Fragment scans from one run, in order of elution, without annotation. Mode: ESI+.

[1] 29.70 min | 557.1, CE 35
479.2 = 5
497.2 = 8
521.2 = 12
539.2 = 100

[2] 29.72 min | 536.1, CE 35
428.1 = 7
446.3 = 5
452.1 = 5
470.2 = 31
482.1 = 25
500.1 = 91
518.1 = 100

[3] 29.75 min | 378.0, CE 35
309.9 = 100

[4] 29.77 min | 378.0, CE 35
310.0 = 100

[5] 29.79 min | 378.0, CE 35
310.0 = 100

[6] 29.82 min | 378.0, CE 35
310.0 = 100

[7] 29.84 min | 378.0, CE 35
310.0 = 100

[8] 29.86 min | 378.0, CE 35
310.0 = 100

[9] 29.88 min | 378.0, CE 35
310.0 = 100

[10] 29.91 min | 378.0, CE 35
310.0 = 100

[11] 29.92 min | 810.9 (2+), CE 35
666.1 = 23
680.0 = 83
722.4 = 16
736.4 = 100
737.0 = 71
788.1 = 32
793.2 = 12
1065.4 = 13
1164.5 = 31
1165.5 = 16

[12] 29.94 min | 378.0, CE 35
310.0 = 100

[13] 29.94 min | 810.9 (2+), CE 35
666.0 = 15
679.8 = 37
680.5 = 27
722.4 = 9
736.6 = 100
788.1 = 21
793.6 = 8
1164.5 = 18
1165.6 = 11
1221.6 = 8

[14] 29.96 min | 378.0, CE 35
310.0 = 100

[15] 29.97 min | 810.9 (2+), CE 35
666.0 = 27
679.8 = 54
680.5 = 48
722.4 = 16
736.3 = 100
737.0 = 93
788.2 = 33
793.1 = 15
1164.5 = 35
1165.6 = 17

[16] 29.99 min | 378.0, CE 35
310.0 = 100

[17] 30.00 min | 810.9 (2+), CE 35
666.1 = 15
680.1 = 53
722.6 = 13
736.6 = 100
737.5 = 8
787.9 = 10
788.5 = 11
793.3 = 9
1164.5 = 16
1165.6 = 10

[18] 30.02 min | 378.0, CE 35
310.0 = 100

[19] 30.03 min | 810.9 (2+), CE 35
666.1 = 16
679.8 = 31
680.5 = 30
722.6 = 13
736.6 = 100
788.1 = 18
1065.5 = 9
1164.5 = 18
1165.6 = 10
1221.6 = 8

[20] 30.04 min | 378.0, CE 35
310.0 = 100

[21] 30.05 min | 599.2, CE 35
437.2 = 7
461.0 = 20
479.0 = 8
485.1 = 8
515.0 = 6
527.1 = 11
537.3 = 6
545.2 = 9
563.2 = 74
581.0 = 100

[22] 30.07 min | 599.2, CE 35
431.2 = 4
461.1 = 23
479.0 = 10
485.2 = 10
497.1 = 4
515.0 = 5
527.1 = 14
545.1 = 13
563.1 = 100
581.0 = 94

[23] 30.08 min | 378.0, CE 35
310.0 = 100

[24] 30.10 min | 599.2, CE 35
461.1 = 21
479.0 = 11
485.2 = 7
515.1 = 6
527.0 = 12
545.1 = 13
563.2 = 100
581.0 = 92

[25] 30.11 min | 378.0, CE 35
310.0 = 100

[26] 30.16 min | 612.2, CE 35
303.1 = 100
304.1 = 86
397.3 = 11
398.2 = 20
399.3 = 27
449.2 = 17
450.2 = 36
465.0 = 28
466.0 = 48
579.2 = 11

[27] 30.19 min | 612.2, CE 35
303.1 = 100
304.1 = 72
398.3 = 7
399.3 = 9
448.1 = 5
449.2 = 10
450.2 = 13
465.1 = 36
466.1 = 32
579.3 = 5

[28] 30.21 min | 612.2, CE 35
303.1 = 100
304.1 = 84
398.3 = 4
399.3 = 5
449.1 = 7
450.1 = 11
465.1 = 28
466.1 = 30

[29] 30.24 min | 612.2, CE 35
303.1 = 100
304.1 = 67
448.2 = 5
450.3 = 4
465.1 = 23
466.1 = 22

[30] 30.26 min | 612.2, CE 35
303.1 = 100
304.1 = 67
450.2 = 6
465.0 = 23
466.0 = 26

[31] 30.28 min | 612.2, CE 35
303.1 = 100
304.1 = 73
448.2 = 5
450.1 = 7
465.1 = 21
466.1 = 24

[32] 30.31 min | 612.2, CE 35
303.1 = 100
304.1 = 76
449.2 = 5
450.2 = 5
465.0 = 22
466.0 = 28

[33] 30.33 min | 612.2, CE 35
303.1 = 100
304.1 = 67
465.0 = 22
466.0 = 24

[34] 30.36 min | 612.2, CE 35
303.1 = 100
304.1 = 55
450.2 = 4
465.0 = 20
466.1 = 16

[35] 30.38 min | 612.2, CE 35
303.1 = 100
304.1 = 57
450.2 = 5
465.1 = 21
466.1 = 19

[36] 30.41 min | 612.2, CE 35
303.1 = 100
304.1 = 60
398.2 = 4
449.1 = 6
450.2 = 6
465.0 = 20
466.1 = 20

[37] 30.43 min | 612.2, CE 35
303.1 = 100
304.1 = 53
399.3 = 4
449.2 = 4
450.2 = 6
465.1 = 20
466.1 = 16

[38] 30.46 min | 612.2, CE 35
303.1 = 100
304.1 = 64
398.3 = 6
399.3 = 9
448.3 = 4
449.2 = 8
450.2 = 10
465.0 = 20
466.1 = 18

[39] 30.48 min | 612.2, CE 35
303.1 = 100
304.1 = 70
397.3 = 6
398.3 = 9
399.3 = 12
449.3 = 12
450.2 = 17
465.0 = 19
466.0 = 22
579.3 = 6

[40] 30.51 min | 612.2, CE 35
303.1 = 100
304.1 = 95
397.2 = 12
398.3 = 23
399.2 = 36
449.2 = 25
450.2 = 41
465.0 = 20
466.0 = 26
579.3 = 16

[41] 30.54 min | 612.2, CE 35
303.1 = 98
304.1 = 100
397.2 = 19
398.3 = 38
399.3 = 51
449.2 = 39
450.2 = 71
465.0 = 18
466.1 = 33
579.2 = 22

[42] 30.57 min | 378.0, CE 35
309.9 = 100

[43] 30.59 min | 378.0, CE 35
310.0 = 100

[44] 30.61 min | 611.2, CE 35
195.2 = 13
303.1 = 80
397.3 = 45
398.3 = 94
399.3 = 16
448.3 = 42
449.3 = 100
450.2 = 16
465.1 = 18
578.3 = 32

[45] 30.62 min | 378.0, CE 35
310.0 = 100

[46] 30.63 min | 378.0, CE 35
310.0 = 100

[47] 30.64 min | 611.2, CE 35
195.1 = 14
303.1 = 63
397.2 = 45
398.3 = 100
399.3 = 16
448.2 = 45
449.2 = 93
450.2 = 15
465.1 = 14
578.3 = 30

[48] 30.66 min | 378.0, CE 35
310.0 = 100

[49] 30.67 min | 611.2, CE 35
195.0 = 13
303.1 = 40
397.2 = 48
398.2 = 100
399.4 = 14
437.2 = 14
448.2 = 41
449.2 = 98
450.2 = 16
578.3 = 33

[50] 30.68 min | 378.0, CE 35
310.0 = 100

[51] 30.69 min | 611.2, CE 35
195.1 = 11
303.1 = 54
397.2 = 41
398.3 = 100
399.3 = 17
437.2 = 13
448.2 = 42
449.2 = 97
450.3 = 14
578.3 = 28

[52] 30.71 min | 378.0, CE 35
310.0 = 100

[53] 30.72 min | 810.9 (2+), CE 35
666.1 = 24
680.0 = 88
722.7 = 27
736.4 = 100
737.0 = 73
788.1 = 29
1065.5 = 12
1164.6 = 28
1165.5 = 16
1221.5 = 12

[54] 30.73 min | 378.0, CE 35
310.0 = 100

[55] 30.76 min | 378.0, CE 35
310.0 = 100

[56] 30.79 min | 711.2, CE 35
369.2 = 100
387.1 = 42
530.3 = 15
547.6 = 14
548.4 = 47
549.1 = 50
666.4 = 12
667.3 = 20
692.5 = 34
693.4 = 74

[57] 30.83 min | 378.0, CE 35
309.9 = 100

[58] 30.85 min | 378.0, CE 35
309.9 = 100

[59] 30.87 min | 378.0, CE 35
310.0 = 100

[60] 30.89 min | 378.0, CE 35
310.0 = 100

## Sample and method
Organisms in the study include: Glycyrrhiza glabra, Glycyrrhiza pallidiflora, Glycyrrhiza uralensis
Mass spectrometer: LTQ-FT (Thermo Fisher Scientific)
Run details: isolate: KDRI2022_SE34_GP0001; tissue: leaf; organism: Glycyrrhiza pallidiflora
Dataset: Comparison of leaf metabolits among Glycyrrhiza species
Accession: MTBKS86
